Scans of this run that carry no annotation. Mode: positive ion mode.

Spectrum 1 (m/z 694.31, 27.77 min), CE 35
266.25:3 281.18:29 299.18:3 323.37:3 340.16:3 341.24:6 428.17:56 429.31:8 446.12:41 528.66:3 529.32:8 545.44:5 546.19:8 546.80:28 553.16:5 571.14:16 589.06:100 590.18:5 648.28:4 649.33:3 650.24:6 651.33:6 661.40:4 674.30:20 675.26:22 676.23:26 677.26:13 684.16:5

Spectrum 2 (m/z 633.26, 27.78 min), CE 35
277.22:1 396.21:14 414.09:2 454.38:1 466.30:3 470.21:3 472.22:1 478.15:2 480.10:3 496.17:28 587.25:6 597.24:1 605.13:13 614.60:15 615.22:100

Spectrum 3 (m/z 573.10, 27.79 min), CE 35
407.22:2 410.42:1 411.17:1 437.10:100 463.17:1 528.34:2 529.30:2 531.17:2 554.42:4 555.23:3

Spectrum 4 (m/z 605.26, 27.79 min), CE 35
261.11:1 277.15:1 289.15:5 303.15:2 315.14:12 339.21:6 357.18:4 398.13:17 414.26:8 422.23:2 424.03:2 437.19:1 440.09:6 442.33:8 450.25:3 452.17:14 453.11:1 468.16:100 543.33:2 559.25:16 560.44:4 561.26:7 569.34:2 573.23:1 576.67:3 577.29:13 586.54:13 587.21:63

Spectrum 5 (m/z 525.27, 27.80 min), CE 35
157.16:3 165.13:4 171.15:3 173.23:3 175.19:2 179.17:3 185.24:7 193.22:3 199.19:4 201.18:9 203.09:5 241.12:16 258.64:5 259.25:100 277.25:17 301.32:2 367.28:3 387.17:4 427.21:2 462.23:4 463.28:5 470.96:2 481.00:3 489.17:7 506.42:11 507.23:22 515.67:6 516.33:4

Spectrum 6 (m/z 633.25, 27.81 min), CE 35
396.22:18 397.21:4 454.22:1 466.18:5 467.22:1 470.16:1 472.29:2 480.28:1 496.21:8 497.22:2 587.35:3 588.34:1 589.41:1 596.36:1 605.18:6 606.29:3 613.22:6 614.54:15 615.19:100 616.19:37 622.35:1 623.28:1

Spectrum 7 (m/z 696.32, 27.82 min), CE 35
239.21:1 240.26:2 251.25:1 265.26:2 267.45:2 268.15:6 283.18:4 307.32:3 325.33:3 364.30:1 370.33:2 374.34:4 388.33:2 392.22:2 412.23:8 430.25:100 430.87:1 448.21:14 455.16:1 559.33:4 591.27:1 609.88:2 610.48:7 652.26:25 668.06:1 677.17:2 678.27:11 686.64:2

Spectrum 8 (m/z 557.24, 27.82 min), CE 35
394.27:15 420.22:100 539.12:1

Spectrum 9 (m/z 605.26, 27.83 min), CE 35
261.19:7 277.12:6 289.26:2 315.28:14 321.28:2 339.21:8 357.32:3 398.16:100 414.16:51 422.20:2 424.26:2 426.34:5 440.19:5 442.28:10 450.17:4 452.29:18 468.19:94 543.45:2 559.25:16 560.39:4 561.36:11 569.26:5 573.22:3 577.26:35 585.62:2 586.56:22 587.26:75 595.75:4

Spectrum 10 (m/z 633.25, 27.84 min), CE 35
396.20:1 397.15:2 398.28:3 412.26:3 454.18:1 468.14:2 472.18:5 480.20:3 482.27:1 498.27:6 573.18:1 589.07:4 591.28:2 599.10:4 606.51:2 607.29:7 615.09:1 616.40:15 617.20:100 617.92:1 625.75:2 626.37:2

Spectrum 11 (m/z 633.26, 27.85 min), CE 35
396.19:16 397.25:4 466.18:5 467.21:1 496.20:4 587.24:2 588.33:1 589.27:2 597.19:1 605.11:5 606.26:1 613.30:5 615.12:100 616.20:35

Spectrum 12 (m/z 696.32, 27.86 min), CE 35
240.30:1 250.24:1 265.26:3 268.26:7 283.32:4 289.31:1 292.18:1 307.20:3 325.33:3 364.20:1 370.43:4 374.37:3 388.24:3 392.17:2 412.37:6 430.29:100 448.22:12 559.34:4 610.27:12 652.28:26 660.34:1 668.33:2 678.14:12

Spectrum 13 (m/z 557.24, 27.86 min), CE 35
394.26:15 420.20:100 539.31:1

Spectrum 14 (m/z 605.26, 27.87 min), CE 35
261.12:8 277.26:8 315.15:6 321.23:1 339.26:6 357.14:3 394.42:1 398.23:100 414.29:50 426.19:4 440.26:4 442.25:2 450.31:3 452.19:9 468.17:28 543.24:2 559.27:6 560.28:6 561.28:6 569.19:2 573.48:2 576.70:1 577.30:24 586.21:14 587.25:42

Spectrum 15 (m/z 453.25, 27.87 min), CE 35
133.02:2 135.24:3 147.14:2 151.12:12 159.22:1 161.07:2 163.13:3 179.24:20 181.20:4 189.23:39 197.19:78 207.20:100 211.35:2 213.24:2 217.21:2 231.10:2 235.16:6 255.11:4 273.27:90 291.22:65 306.25:2 351.19:1 359.01:5 369.32:17 417.23:3 434.43:2 435.19:19 443.72:2

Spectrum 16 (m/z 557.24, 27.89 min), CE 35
394.27:16 395.22:4 420.23:100 421.22:24 538.24:1 539.16:2

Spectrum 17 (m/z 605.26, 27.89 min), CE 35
261.12:6 277.18:8 315.32:5 321.19:2 339.13:6 357.25:3 398.21:100 414.27:46 426.12:4 438.10:2 440.30:3 442.32:2 450.23:3 452.20:7 468.11:23 543.47:1 559.27:7 560.28:4 561.23:5 569.18:3 573.40:1 577.28:26 586.35:11 587.25:30

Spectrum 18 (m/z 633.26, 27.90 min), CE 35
396.21:14 466.25:4 472.36:1 496.13:11 587.27:2 589.10:1 605.24:7 615.14:100

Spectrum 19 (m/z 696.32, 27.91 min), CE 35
239.34:2 240.17:1 251.39:1 265.28:3 268.21:7 283.33:3 307.32:3 325.19:4 364.18:2 370.26:5 374.38:2 388.25:2 412.20:7 430.31:100 448.20:15 559.25:7 561.36:1 567.17:1 591.04:2 610.34:12 634.16:1 652.24:25 660.24:1 668.24:3 678.16:22 686.78:4

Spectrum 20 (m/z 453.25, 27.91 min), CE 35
135.02:2 151.11:11 161.09:5 163.25:3 179.20:19 181.14:4 189.13:33 197.22:69 207.22:100 213.15:2 217.08:3 231.28:2 235.07:7 237.14:3 255.27:6 273.19:83 291.09:58 305.24:3 306.26:3 327.13:2 359.11:4 369.32:18 407.09:2 409.08:3 417.09:3 434.49:9 435.21:20 443.90:5

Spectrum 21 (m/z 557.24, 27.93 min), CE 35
394.29:15 420.20:100 539.24:1

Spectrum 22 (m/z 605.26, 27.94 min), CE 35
261.18:7 277.14:7 315.30:6 321.22:2 339.25:8 357.18:4 386.30:2 398.23:100 414.24:42 424.35:1 425.55:2 426.40:4 438.16:5 440.28:3 442.30:2 450.16:2 452.16:7 468.19:34 545.04:1 559.24:17 560.35:5 561.34:9 569.31:3 573.21:2 577.18:26 586.42:10 587.17:48 595.95:3

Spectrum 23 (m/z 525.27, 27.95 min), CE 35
161.12:2 165.21:3 171.17:5 173.05:2 175.16:3 177.11:2 179.26:3 185.05:11 193.20:4 199.02:4 201.27:8 203.05:4 231.15:3 241.30:16 259.22:100 276.40:3 277.33:15 378.27:3 387.22:3 395.20:3 438.22:2 462.47:3 480.29:3 481.25:6 489.18:5 506.27:11 507.16:19 515.66:7

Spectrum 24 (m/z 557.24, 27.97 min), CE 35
394.22:15 420.22:100 539.24:2

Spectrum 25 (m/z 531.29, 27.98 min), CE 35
255.06:2 319.96:1 337.95:3 356.20:1 366.04:4 384.12:36 402.21:4 444.11:2 467.27:1 485.24:13 495.11:4 513.17:100 517.08:1 521.97:3

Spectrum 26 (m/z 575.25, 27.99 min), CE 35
394.34:1 398.15:2 420.24:12 438.21:16 531.23:1 557.22:100

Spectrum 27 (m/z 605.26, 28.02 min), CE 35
261.11:7 277.16:5 315.22:5 339.27:4 357.13:1 398.19:100 414.19:30 426.21:4 438.27:1 440.19:3 442.24:3 450.19:1 452.19:6 467.57:3 468.21:28 559.26:8 560.49:4 561.31:5 569.30:2 577.23:22 587.09:36

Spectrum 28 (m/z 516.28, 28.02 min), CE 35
159.09:3 173.26:1 187.15:1 189.07:2 215.16:6 233.13:31 251.14:4 462.48:1 463.25:2 470.57:1 472.30:1 479.51:1 480.37:6 481.11:12 486.22:1 498.12:100 499.03:7 506.77:2

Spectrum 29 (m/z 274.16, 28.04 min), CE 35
83.97:3 99.14:1 102.10:3 114.13:1 126.86:9 130.04:34 131.10:2 148.05:100 149.10:6 255.06:2 256.02:9 256.97:2

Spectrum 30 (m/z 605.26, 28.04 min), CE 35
261.20:7 277.24:7 315.20:4 339.25:3 357.29:1 398.21:100 414.18:34 426.20:4 440.24:3 442.18:3 450.32:2 452.19:7 468.17:27 543.31:1 559.25:8 560.31:7 561.37:4 569.16:1 577.25:28 586.41:7 587.17:27 595.49:1

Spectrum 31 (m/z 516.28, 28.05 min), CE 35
159.12:2 173.22:2 187.14:2 215.12:5 233.12:29 251.17:3 445.26:1 462.96:4 479.84:3 480.99:12 484.25:1 498.14:100 499.23:6 506.99:3

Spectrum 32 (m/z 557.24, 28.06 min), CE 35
394.30:15 420.22:100 539.23:2

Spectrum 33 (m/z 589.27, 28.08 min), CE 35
557.27:100 571.09:4

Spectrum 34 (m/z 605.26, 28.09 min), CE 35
261.17:7 277.21:5 315.24:4 321.23:1 339.20:4 357.33:1 398.28:100 408.30:1 414.18:34 424.35:1 425.48:1 426.22:3 440.28:5 442.27:4 450.07:2 452.23:5 466.12:2 468.10:26 543.31:1 559.20:6 560.45:5 561.38:8 569.23:4 577.22:25 587.11:45 588.15:1 596.48:1

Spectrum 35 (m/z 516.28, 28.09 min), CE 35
159.13:1 173.23:1 215.18:3 233.21:17 251.05:3 378.20:1 463.31:1 480.24:4 481.21:5 498.15:100 499.12:2 506.70:3

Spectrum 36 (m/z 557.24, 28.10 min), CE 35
394.23:15 420.19:100 539.31:2

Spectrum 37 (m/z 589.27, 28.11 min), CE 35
557.23:100 558.25:31 571.25:2

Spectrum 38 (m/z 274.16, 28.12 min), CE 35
84.08:2 99.13:2 102.03:3 114.05:1 126.90:9 130.00:31 148.03:100 196.13:2 255.34:1 256.04:11 257.04:1

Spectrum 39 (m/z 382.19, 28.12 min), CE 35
121.12:4 130.00:5 139.14:2 148.14:6 175.16:2 189.19:6 191.19:4 198.16:1 199.16:2 207.14:2 217.10:54 226.16:2 235.21:43 244.17:17 250.22:2 252.18:2 253.20:4 268.26:2 290.18:1 296.12:3 300.20:2 318.12:19 320.38:1 336.15:45 338.36:3 346.21:10 364.14:100 372.88:1

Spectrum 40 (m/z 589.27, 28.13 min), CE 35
558.15:100 572.27:2

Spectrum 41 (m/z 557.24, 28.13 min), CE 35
385.26:1 394.31:15 420.22:100 539.16:2

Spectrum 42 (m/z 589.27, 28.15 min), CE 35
557.27:100 558.24:28 570.39:1 571.21:3

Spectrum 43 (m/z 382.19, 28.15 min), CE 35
121.17:4 130.09:4 139.10:2 148.05:8 175.13:2 189.24:6 191.25:3 199.19:3 207.22:2 217.18:51 226.21:2 235.13:43 244.24:18 250.20:2 252.19:3 253.19:5 268.12:2 296.37:2 300.33:3 301.23:2 318.24:22 320.24:1 328.16:2 336.26:49 338.14:2 346.09:10 364.10:100 372.88:3

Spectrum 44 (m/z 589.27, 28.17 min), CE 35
558.15:100 572.22:4

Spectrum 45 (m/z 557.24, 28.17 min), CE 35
385.30:2 394.25:15 413.24:1 420.18:100 539.20:2

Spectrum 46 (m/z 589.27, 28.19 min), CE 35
557.23:100 558.26:27 570.26:3 571.24:4

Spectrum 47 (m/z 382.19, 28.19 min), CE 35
121.01:3 130.16:4 139.13:2 148.03:7 175.16:1 189.13:5 191.23:2 197.33:2 199.14:4 207.28:2 217.16:43 226.20:1 235.11:38 244.17:15 250.17:2 252.07:1 253.11:3 268.18:2 290.34:1 296.11:2 318.16:14 328.20:1 336.13:44 338.26:3 346.09:13 364.15:100 365.07:2 372.76:2

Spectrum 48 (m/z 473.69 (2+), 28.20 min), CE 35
225.12:1 251.07:26 437.14:2 455.20:11 456.17:1 464.50:2 696.25:100

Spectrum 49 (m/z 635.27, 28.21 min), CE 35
398.20:1 454.26:3 456.36:1 468.19:1 470.23:1 472.19:11 480.23:3 482.16:1 498.13:8 589.26:5 599.26:3 607.15:15 617.16:100 618.21:1 625.99:5

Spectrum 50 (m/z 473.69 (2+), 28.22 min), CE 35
225.24:2 251.07:56 252.12:4 436.15:1 437.27:1 454.26:6 455.17:5 456.25:3 694.32:2 696.31:100 697.30:25

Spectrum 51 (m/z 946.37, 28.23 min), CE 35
696.28:100

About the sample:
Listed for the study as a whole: Physcomitrium patens, blank sample
MS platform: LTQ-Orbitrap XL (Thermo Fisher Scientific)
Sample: organism: Physcomitrium patens; tissue: gametophore; treatment: control
Title: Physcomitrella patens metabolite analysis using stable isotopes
